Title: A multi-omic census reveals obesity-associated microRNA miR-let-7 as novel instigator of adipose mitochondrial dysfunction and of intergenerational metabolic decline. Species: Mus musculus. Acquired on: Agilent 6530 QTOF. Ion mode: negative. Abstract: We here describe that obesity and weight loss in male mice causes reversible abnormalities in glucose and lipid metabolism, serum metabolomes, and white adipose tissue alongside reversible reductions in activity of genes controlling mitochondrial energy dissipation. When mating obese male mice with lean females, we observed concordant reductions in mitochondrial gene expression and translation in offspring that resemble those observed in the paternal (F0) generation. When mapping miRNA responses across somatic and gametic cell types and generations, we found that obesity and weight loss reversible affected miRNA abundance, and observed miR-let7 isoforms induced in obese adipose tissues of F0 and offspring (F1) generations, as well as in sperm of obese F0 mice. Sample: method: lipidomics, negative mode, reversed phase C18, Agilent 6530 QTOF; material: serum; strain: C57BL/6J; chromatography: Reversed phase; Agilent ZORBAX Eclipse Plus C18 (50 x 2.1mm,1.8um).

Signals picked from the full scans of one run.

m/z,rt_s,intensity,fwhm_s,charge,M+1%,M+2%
179.062,798,1.2e3,5,-,-,-
307.999,798,2.1e3,79,-,-,-
947.023,798,1.2e3,11,-,-,-
212.093,798,1.2e3,4,-,-,-
384.178,798,1.1e3,5,-,-,-
604.998,799,1.7e3,4,-,-,-
352.212,799,1.6e3,84,-,-,-
799.035,799,1.5e3,22,-,-,-
447.013,800,3.1e3,9,-,-,-
611.007,800,2.2e3,9,-,-,-
282.253,800,1.5e3,2,-,-,-
384.935,800,1.4e3,34,-,-,-
197.962,800,1.4e3,42,-,-,-
155.000,800,2.5e3,11,-,-,-
227.200,800,1.4e3,40,-,-,-
367.027,800,1.2e3,9,-,-,-
520.965,801,2.2e3,29,-,-,-
155.024,801,2.0e3,3,-,-,-
239.002,801,1.2e3,3,-,-,-
363.136,801,1.1e3,16,-,-,-
520.907,801,2.1e3,17,-,-,-
560.990,801,1.4e3,34,-,-,-
307.027,802,2.7e3,110,-,-,-
629.019,802,1.8e3,90,-,-,-
400.146,802,1.1e3,26,-,-,-
198.975,802,2.8e3,120,-,-,-
233.030,802,1.7e3,12,-,-,-
874.028,802,1.6e3,113,-,-,-
568.992,802,1.3e3,16,-,-,-
146.972,802,1.3e3,4,-,-,-
286.186,802,1.1e3,10,-,-,-
225.023,803,1.8e3,8,-,-,-
605.005,803,1.8e3,2,-,-,-
289.022,803,1.3e3,3,-,-,-
531.010,803,1.3e3,4,-,-,-
241.095,803,1.3e3,7,-,-,-
299.143,803,1.1e3,3,-,-,-
793.017,803,1.3e3,22,-,-,-
656.894,803,1.3e3,4,-,-,-
745.033,804,1.8e3,20,-,-,-
198.039,804,1.2e3,3,-,-,-
358.995,804,2.4e3,108,-,-,-
896.995,804,1.4e3,111,-,-,-
181.068,804,1.3e3,12,-,-,-
179.059,805,1.4e3,4,-,-,-
512.351,805,1.3e3,27,-,-,-
483.132,805,1.2e3,29,-,-,-
370.015,805,1.1e3,4,-,-,-
693.006,805,2.3e3,24,-,-,-
138.020,805,1.1e3,8,-,-,-
225.027,806,2.5e3,5,-,-,-
523.000,806,2.0e3,114,-,-,-
238.997,806,1.6e3,14,-,-,-
382.133,806,1.5e3,6,-,-,-
271.087,806,1.5e3,4,-,-,-
383.014,806,1.1e3,4,-,-,-
604.995,806,1.7e3,2,-,-,-
155.030,806,1.5e3,5,-,-,-
212.100,806,1.4e3,11,-,-,-
1062.011,806,1.1e3,63,-,-,-
528.981,807,2.4e3,7,-,-,-
219.005,807,1.2e3,19,-,-,-
139.007,807,1.7e3,31,-,-,-
217.122,807,1.7e3,7,-,-,-
857.007,807,1.5e3,31,-,-,-
538.029,807,1.2e3,6,-,-,-
465.014,808,1.4e3,44,-,-,-
881.030,808,1.2e3,41,-,-,-
289.017,808,1.3e3,7,-,-,-
1094.985,808,1.3e3,31,-,-,-
128.033,808,1.1e3,17,-,-,-
676.986,808,1.1e3,14,-,-,-
225.024,809,2.2e3,3,-,-,-
487.303,809,1.9e3,106,-,-,-
356.966,809,1.4e3,24,-,-,-
859.015,809,1.2e3,43,-,-,-
363.136,809,1.1e3,6,-,-,-
793.006,809,1.1e3,3,-,-,-
695.016,809,1.7e3,4,-,-,-
375.177,810,1.7e3,97,-,-,-
179.063,810,1.1e3,4,-,-,-
520.906,810,1.8e3,10,-,-,-
233.028,810,1.5e3,3,-,-,-
146.970,810,1.4e3,9,-,-,-
322.988,810,1.1e3,16,-,-,-
363.250,810,1.1e3,24,-,-,-
271.085,811,1.9e3,87,-,-,-
1080.982,811,1.3e3,23,-,-,-
997.004,811,1.3e3,2,-,-,-
309.175,811,1.2e3,3,-,-,-
611.002,811,2.8e3,36,-,-,-
529.029,811,1.9e3,7,-,-,-
527.992,811,1.3e3,46,-,-,-
702.033,811,1.1e3,3,-,-,-
117.054,811,1.1e3,20,-,-,-
522.992,812,1.9e3,4,-,-,-
382.132,812,1.4e3,52,-,-,-
200.971,812,1.2e3,12,-,-,-
529.006,812,2.3e3,10,-,-,-
511.017,812,2.0e3,126,-,-,-
174.002,812,1.3e3,62,-,-,-
337.228,812,1.1e3,6,-,-,-
440.996,813,2.1e3,113,-,-,-
265.149,813,1.9e3,5,-,-,-
101.017,813,1.9e3,30,-,-,-
241.093,813,1.7e3,8,-,-,-
642.995,813,1.5e3,14,-,-,-
650.993,813,1.4e3,56,-,-,-
423.120,813,1.3e3,15,-,-,-
353.211,813,1.3e3,9,-,-,-
827.022,813,1.1e3,52,-,-,-
99.007,813,1.1e3,55,-,-,-
580.022,813,1.1e3,10,-,-,-
169.062,814,1.3e3,20,-,-,-
265.145,814,1.9e3,5,-,-,-
307.997,814,1.8e3,2,-,-,-
353.205,814,1.2e3,5,-,-,-
1061.000,814,1.2e3,75,-,-,-
404.994,814,1.1e3,3,-,-,-
225.997,815,2.0e3,5,-,-,-
233.031,815,1.6e3,5,-,-,-
520.955,815,2.1e3,9,-,-,-
225.024,816,2.0e3,3,-,-,-
449.022,816,1.6e3,28,-,-,-
531.021,816,1.2e3,6,-,-,-
221.001,816,1.1e3,6,-,-,-
467.006,816,1.1e3,21,-,-,-
265.148,816,1.8e3,5,-,-,-
711.019,816,1.5e3,22,-,-,-
226.983,816,1.4e3,5,-,-,-
155.028,817,1.7e3,14,-,-,-
270.090,817,1.4e3,32,-,-,-
170.007,817,1.1e3,28,-,-,-
241.091,818,1.3e3,4,-,-,-
212.096,818,1.2e3,9,-,-,-
1079.010,818,1.2e3,39,-,-,-
365.029,818,2.3e3,8,-,-,-
134.046,818,2.0e3,68,-,-,-
209.004,818,1.9e3,45,-,-,-
874.028,818,1.6e3,20,-,-,-
644.978,818,1.1e3,10,-,-,-
650.990,819,1.4e3,9,-,-,-
827.029,819,1.2e3,15,-,-,-
238.998,819,1.2e3,4,-,-,-
253.031,820,2.0e3,30,-,-,-
486.989,820,1.3e3,77,-,-,-
303.001,820,1.3e3,14,-,-,-
341.107,820,1.6e3,30,-,-,-
270.092,821,1.2e3,5,-,-,-
401.133,821,1.2e3,22,-,-,-
529.006,821,2.3e3,5,-,-,-
693.007,821,2.3e3,15,-,-,-
179.058,821,1.3e3,4,-,-,-
928.832,821,1.1e3,10,-,-,-
322.984,821,1.1e3,6,-,-,-
745.036,822,1.7e3,7,-,-,-
456.998,822,1.5e3,23,-,-,-
384.934,822,1.4e3,47,-,-,-
233.028,822,1.4e3,7,-,-,-
286.183,822,1.2e3,35,-,-,-
793.008,822,1.2e3,4,-,-,-
498.022,822,1.1e3,11,-,-,-
337.230,822,1.1e3,15,-,-,-
373.200,822,1.4e3,31,-,-,-
241.094,823,1.6e3,14,-,-,-
139.008,823,1.6e3,13,-,-,-
203.101,823,1.3e3,45,-,-,-
531.013,823,1.3e3,22,-,-,-
270.090,824,1.3e3,30,-,-,-
146.970,824,1.2e3,9,-,-,-
353.207,824,1.2e3,7,-,-,-
483.131,824,1.1e3,4,-,-,-
636.013,825,2.1e3,90,-,-,-
319.232,825,1.6e3,8,-,-,-
282.249,825,1.5e3,4,-,-,-
383.010,825,1.3e3,9,-,-,-
179.062,825,1.1e3,7,-,-,-
1038.019,825,1.1e3,66,-,-,-
394.978,825,1.1e3,24,-,-,-
159.076,825,2.7e3,2,-,-,-
774.002,825,1.2e3,59,-,-,-
486.995,825,1.1e3,4,-,-,-
202.033,826,1.5e3,8,-,-,-
867.015,826,1.4e3,3,-,-,-
359.185,826,1.3e3,19,-,-,-
169.059,826,1.2e3,6,-,-,-
311.168,826,1.5e3,5,-,-,-
445.988,826,1.3e3,48,-,-,-
265.147,827,2.3e3,40,-,-,-
370.009,827,1.5e3,19,-,-,-
629.021,827,1.4e3,14,-,-,-
538.024,827,1.2e3,19,-,-,-
384.998,827,1.1e3,18,-,-,-
1059.015,827,1.3e3,36,-,-,-
547.017,828,1.4e3,62,-,-,-
568.993,828,1.3e3,33,-,-,-
365.026,828,2.7e3,13,-,-,-
1044.046,828,1.2e3,42,-,-,-
225.024,829,2.2e3,11,-,-,-
325.185,829,1.4e3,5,-,-,-
